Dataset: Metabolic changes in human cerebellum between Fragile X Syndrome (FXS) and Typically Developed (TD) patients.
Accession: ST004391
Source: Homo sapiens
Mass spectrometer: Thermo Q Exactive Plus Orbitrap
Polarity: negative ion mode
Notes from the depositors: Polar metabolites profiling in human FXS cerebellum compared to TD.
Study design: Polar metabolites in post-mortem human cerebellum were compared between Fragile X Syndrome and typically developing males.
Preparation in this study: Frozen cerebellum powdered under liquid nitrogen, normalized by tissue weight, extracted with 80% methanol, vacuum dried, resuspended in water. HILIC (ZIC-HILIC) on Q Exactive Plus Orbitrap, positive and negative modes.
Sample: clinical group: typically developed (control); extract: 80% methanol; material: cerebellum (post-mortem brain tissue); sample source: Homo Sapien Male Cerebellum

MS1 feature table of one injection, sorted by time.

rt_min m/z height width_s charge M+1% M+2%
2.82 108.055 8.5e4 18 - - -
2.82 210.078 8.1e4 16 - - -
2.82 184.062 8.1e4 19 - - -
2.82 135.055 7.8e4 16 - - -
2.82 96.055 7.8e4 19 - - -
2.82 116.024 7.6e4 19 - - -
2.82 164.046 7.6e4 18 - - -
2.82 212.094 7.3e4 16 - - -
2.82 123.019 7.3e4 15 - - -
2.82 203.093 7.1e4 16 - - -
2.82 201.078 6.9e4 19 - - -
2.82 158.046 6.5e4 13 - - -
2.82 135.067 6.3e4 18 - - -
2.82 214.073 6.0e4 16 - - -
2.82 191.093 5.9e4 19 - - -
2.82 133.040 5.9e4 23 - - -
2.82 196.062 5.5e4 16 - - -
2.82 188.057 5.0e4 15 - - -
2.82 174.066 4.9e4 18 - - -
2.82 158.071 4.8e4 13 - - -
2.82 119.060 4.6e4 19 - - -
2.82 156.056 4.6e4 13 - - -
2.82 169.051 4.5e4 13 - - -
2.82 255.100 4.0e4 11 - - -
2.82 160.043 3.9e4 28 - - -
2.82 229.084 3.9e4 11 - - -
2.82 200.057 3.9e4 18 - - -
2.82 142.040 3.6e4 13 - - -
2.82 224.094 3.6e4 8 - - -
2.82 218.104 3.4e4 13 - - -
2.82 226.073 3.4e4 3 - - -
2.82 185.046 3.1e4 10 - - -
2.82 176.057 3.1e4 13 - - -
2.82 141.066 3.0e4 15 - - -
2.82 135.019 3.0e4 10 - - -
2.82 218.068 2.8e4 12 - - -
2.82 232.084 2.6e4 3 - - -
2.85 186.078 2.5e5 19 - - -
2.85 130.040 2.5e5 16 - - -
2.85 159.067 2.4e5 16 - - -
2.85 99.019 2.2e5 15 - - -
2.85 124.050 2.2e5 19 - - -
2.85 118.040 2.0e5 16 - - -
2.85 162.066 1.9e5 18 - - -
2.85 138.066 1.8e5 15 - - -
2.85 110.035 1.8e5 12 - - -
2.85 114.933 1.7e5 26 - - -
2.85 175.062 1.7e5 18 - - -
2.85 101.060 1.7e5 53 - - -
2.85 173.082 1.5e5 18 - - -
2.85 86.023 1.5e5 15 - - -
2.85 198.078 1.5e5 16 - - -
2.85 108.019 1.5e5 10 - - -
2.85 114.018 1.4e5 13 - - -
2.85 189.077 1.4e5 18 - - -
2.85 95.024 1.4e5 15 - - -
2.85 177.077 1.4e5 20 - - -
2.85 121.040 1.3e5 23 - - -
2.85 125.035 1.3e5 15 - - -
2.85 149.046 1.3e5 15 - - -
2.85 76.003 1.3e5 12 - - -
2.85 172.062 1.3e5 18 - - -
2.85 220.065 1.2e5 33 1 23 -
2.85 137.035 1.2e5 20 - - -
2.85 97.039 1.1e5 12 - - -
2.85 173.046 1.1e5 18 - - -
2.85 161.046 1.1e5 18 - - -
2.85 134.071 1.1e5 15 - - -
2.85 144.056 1.0e5 19 - - -
2.85 94.003 1.0e5 7 - - -
2.85 202.073 1.0e5 20 - - -
2.85 165.077 9.8e4 19 - - -
2.85 213.089 9.6e4 18 - - -
2.85 187.062 9.1e4 20 - - -
2.85 216.089 9.0e4 19 - - -
2.85 111.019 8.7e4 15 - - -
2.85 146.035 8.6e4 19 - - -
2.85 76.987 8.3e4 7 - - -
2.85 100.039 8.2e4 15 - - -
2.85 190.073 8.0e4 16 - - -
2.85 200.094 7.9e4 16 - - -
2.85 160.062 7.7e4 13 - - -
2.85 152.046 7.6e4 19 - - -
2.85 150.030 7.0e4 19 - - -
2.85 139.050 6.9e4 16 - - -
2.85 162.078 6.9e4 19 - - -
2.85 119.024 6.5e4 18 - - -
2.85 166.061 6.4e4 19 - - -
2.85 140.046 6.4e4 13 - - -
2.85 138.030 6.4e4 18 - - -
2.85 183.067 6.3e4 16 - - -
2.85 164.082 6.0e4 19 - - -
2.85 174.078 5.9e4 13 - - -
2.85 104.024 5.9e4 12 - - -
2.85 113.034 5.5e4 15 - - -
2.85 110.024 5.5e4 19 - - -
2.85 178.061 5.3e4 13 - - -
2.85 230.105 5.0e4 15 - - -
2.85 120.019 5.0e4 9 - - -
2.85 151.050 5.0e4 23 - - -
2.85 115.050 4.8e4 23 - - -
2.85 94.029 4.7e4 22 - - -
2.85 179.057 4.6e4 13 - - -
2.85 98.035 4.4e4 7 - - -
2.85 193.072 4.1e4 9 - - -
2.85 159.030 4.0e4 13 - - -
2.85 199.062 3.9e4 19 - - -
2.85 199.073 3.8e4 13 - - -
2.85 203.057 3.8e4 10 - - -
2.85 177.041 3.7e4 13 - - -
2.85 116.034 3.3e4 19 - - -
2.85 153.030 3.3e4 10 - - -
2.85 174.041 3.0e4 6 - - -
2.85 251.105 3.0e4 18 - - -
2.85 180.077 2.9e4 13 - - -
2.85 223.073 2.9e4 9 - - -
2.85 230.068 2.9e4 4 - - -
2.85 217.073 2.6e4 10 - - -
2.87 228.089 5.3e4 19 - - -
2.87 215.093 3.0e4 12 - - -
2.87 169.086 2.7e4 38 - - -
2.87 137.060 2.7e4 34 - - -
2.89 718.029 4.2e4 23 - - -
2.92 150.066 1.6e5 7 - - -
2.92 204.088 4.8e4 18 - - -
2.92 211.073 4.5e4 18 - - -
2.92 155.035 3.5e4 13 - - -
2.92 89.013 2.9e4 13 - - -
2.94 191.057 1.0e5 35 - - -
2.94 204.124 5.3e4 16 - - -
2.94 132.029 4.8e4 4 - - -
2.97 205.073 2.9e4 7 - - -
2.97 166.914 2.8e4 15 - - -
2.99 180.015 1.5e5 15 - - -
2.99 132.048 1.3e5 16 - - -
2.99 172.142 2.8e4 31 - - -
3.02 188.092 1.6e5 34 - - -
3.02 131.035 1.1e5 4 - - -
3.04 116.923 2.8e4 7 - - -
3.07 136.891 2.1e5 37 - - -
3.07 192.049 3.9e4 26 - - -
3.07 207.139 2.7e4 20 - - -
3.11 114.933 1.8e5 16 - - -
3.11 178.050 6.2e4 22 - - -
3.11 289.980 5.6e4 24 - - -
3.11 164.038 3.3e4 18 - - -
3.14 92.024 1.9e5 10 - - -
3.14 198.078 1.3e5 15 - - -
3.14 177.077 1.2e5 6 - - -
3.14 225.089 9.9e4 3 - - -
3.14 110.035 9.4e4 9 - - -
3.14 184.062 9.3e4 6 - - -
3.14 93.008 9.1e4 9 - - -
3.14 187.062 8.1e4 9 - - -
3.14 108.055 6.0e4 15 - - -
3.14 228.089 4.9e4 4 - - -
3.14 230.105 4.8e4 4 - - -
3.14 243.100 4.7e4 4 - - -
3.14 239.105 4.1e4 4 - - -
3.14 229.084 3.9e4 4 - - -
3.14 224.094 3.7e4 4 - - -
3.14 223.073 3.6e4 4 - - -
3.14 100.003 3.2e4 12 - - -
3.14 122.024 2.9e4 59 - - -
3.14 85.998 2.7e4 13 - - -
3.14 257.116 2.6e4 4 - - -
3.19 133.991 2.2e5 28 - - -
3.19 117.054 2.0e5 7 - - -
3.19 263.104 4.3e4 34 1 10 -
3.19 183.967 3.6e4 13 - - -
3.21 146.024 2.3e5 22 - - -
3.21 212.094 3.2e4 9 - - -
3.24 213.089 6.1e4 9 - - -
3.26 136.891 2.2e5 19 - - -
3.26 933.003 5.6e4 35 - - -
3.28 260.024 6.1e4 9 1 13 -
3.28 161.082 4.6e4 9 - - -
3.31 91.021 2.3e5 25 - - -
3.31 172.062 6.5e4 9 - - -
3.31 137.060 3.2e4 23 - - -
3.31 919.488 3.2e4 35 - - -
3.31 603.785 3.0e4 6 - - -
3.31 109.076 2.9e4 38 - - -
3.31 158.081 2.7e4 28 - - -
3.33 926.486 4.2e4 12 - - -
3.33 718.029 3.6e4 16 - - -
3.33 129.018 3.3e4 39 - - -
3.33 200.173 2.8e4 22 - - -
3.36 146.027 1.9e5 16 - - -
3.36 204.913 3.0e4 13 - - -
3.38 151.050 1.5e5 13 - - -
3.38 125.035 1.3e5 15 - - -
3.38 97.028 3.0e4 37 - - -
3.41 113.034 6.5e4 22 - - -
3.41 926.988 3.4e4 32 - - -
3.41 170.081 3.4e4 28 - - -
3.43 107.049 2.8e4 13 - - -
3.43 116.931 2.8e4 10 - - -
3.46 133.991 2.1e5 10 - - -
3.46 134.046 4.7e4 13 - - -
